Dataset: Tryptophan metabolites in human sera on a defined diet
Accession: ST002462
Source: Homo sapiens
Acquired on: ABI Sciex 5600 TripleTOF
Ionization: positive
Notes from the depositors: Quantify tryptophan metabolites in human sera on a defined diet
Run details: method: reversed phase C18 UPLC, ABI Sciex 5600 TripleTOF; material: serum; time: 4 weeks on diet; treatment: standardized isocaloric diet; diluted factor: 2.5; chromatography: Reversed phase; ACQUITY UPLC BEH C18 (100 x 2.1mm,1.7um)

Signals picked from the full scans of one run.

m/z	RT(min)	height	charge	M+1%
144.080	6.36	1.8e2	-	-
138.992	6.36	1.7e2	-	-
90.515	6.36	1.6e2	-	-
225.136	6.36	1.6e2	-	-
113.044	6.36	1.5e2	-	-
98.991	6.36	1.4e2	-	-
127.051	6.36	1.4e2	-	-
239.157	6.36	1.4e2	-	-
265.137	6.36	1.4e2	-	-
177.073	6.36	1.4e2	-	-
221.142	6.36	1.4e2	-	-
155.098	6.36	1.3e2	-	-
111.974	6.36	1.3e2	-	-
271.295	6.36	1.2e2	-	-
140.001	6.36	1.2e2	-	-
79.060	6.36	1.0e2	-	-
162.016	6.36	9.9e1	-	-
160.978	6.36	9.3e1	-	-
115.097	6.36	9.3e1	-	-
112.087	6.36	9.2e1	-	-
297.170	6.36	9.1e1	-	-
108.970	6.36	8.6e1	-	-
118.948	6.36	8.5e1	-	-
116.938	6.36	8.4e1	-	-
111.127	6.36	8.2e1	-	-
185.004	6.36	8.2e1	-	-
123.127	6.36	8.2e1	-	-
178.141	6.36	7.1e1	-	-
299.178	6.40	7.6e2	-	-
217.132	6.40	7.0e2	-	-
239.118	6.40	6.8e2	-	-
141.973	6.40	6.7e2	-	-
175.053	6.40	6.5e2	-	-
130.077	6.40	5.2e2	-	-
391.333	6.40	3.9e2	1	30
358.251	6.40	2.9e2	-	-
209.141	6.40	2.4e2	-	-
117.969	6.40	2.4e2	-	-
84.003	6.40	2.1e2	-	-
113.070	6.40	1.9e2	-	-
